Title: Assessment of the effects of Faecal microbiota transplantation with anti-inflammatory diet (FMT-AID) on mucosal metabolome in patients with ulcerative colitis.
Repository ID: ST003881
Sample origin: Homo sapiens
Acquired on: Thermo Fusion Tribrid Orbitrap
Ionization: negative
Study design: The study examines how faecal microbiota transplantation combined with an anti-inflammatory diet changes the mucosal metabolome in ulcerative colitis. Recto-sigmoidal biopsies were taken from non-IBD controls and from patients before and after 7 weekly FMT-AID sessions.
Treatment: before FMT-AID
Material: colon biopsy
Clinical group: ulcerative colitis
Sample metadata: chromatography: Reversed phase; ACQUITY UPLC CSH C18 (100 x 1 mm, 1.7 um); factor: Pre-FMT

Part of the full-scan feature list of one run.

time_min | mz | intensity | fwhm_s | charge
10.32 | 168.0302 | 1.2e4 | 34 | -
10.32 | 511.2740 | 1.1e4 | 27 | -
10.32 | 101.9413 | 1.1e4 | 39 | -
10.32 | 446.9059 | 1.1e4 | 7 | -
10.32 | 749.5825 | 1.1e4 | 16 | -
10.32 | 164.0716 | 9.0e3 | 16 | -
10.35 | 192.9288 | 1.2e5 | 39 | -
10.35 | 158.9784 | 6.7e4 | 68 | 1
10.35 | 146.9232 | 6.5e4 | 39 | -
10.35 | 885.5511 | 3.7e4 | 52 | 1
10.35 | 810.5300 | 3.0e4 | 68 | -
10.35 | 198.9316 | 3.0e4 | 57 | -
10.35 | 510.2919 | 2.7e4 | 123 | -
10.35 | 148.9187 | 2.7e4 | 37 | -
10.35 | 626.3679 | 2.5e4 | 16 | -
10.35 | 328.6639 | 2.4e4 | 64 | -
10.35 | 483.2426 | 2.4e4 | 91 | -
10.35 | 355.1674 | 2.3e4 | 93 | -
10.35 | 173.9261 | 2.1e4 | 37 | -
10.35 | 675.3286 | 1.9e4 | 9 | -
10.35 | 450.2709 | 1.8e4 | 61 | -
10.35 | 378.2768 | 1.7e4 | 80 | -
10.35 | 574.3131 | 1.5e4 | 7 | -
10.35 | 392.2290 | 1.4e4 | 114 | -
10.35 | 283.1375 | 1.2e4 | 50 | -
10.35 | 621.4376 | 1.1e4 | 11 | -
10.35 | 861.5510 | 1.1e4 | 34 | -
10.38 | 523.2873 | 2.3e4 | 75 | -
10.38 | 760.5143 | 2.0e4 | 75 | -
10.38 | 129.9362 | 1.7e4 | 59 | -
10.38 | 276.1721 | 1.6e4 | 73 | -
10.38 | 148.9389 | 1.3e4 | 32 | -
10.38 | 621.3066 | 1.2e4 | 36 | -
10.38 | 115.9181 | 1.2e4 | 16 | -
10.41 | 291.1604 | 1.0e5 | 12 | 1
10.41 | 431.2028 | 6.6e4 | 7 | -
10.41 | 408.3121 | 3.7e4 | 7 | -
10.41 | 339.2149 | 3.6e4 | 7 | -
10.41 | 295.1744 | 2.7e4 | 9 | -
10.41 | 536.3722 | 2.3e4 | 25 | -
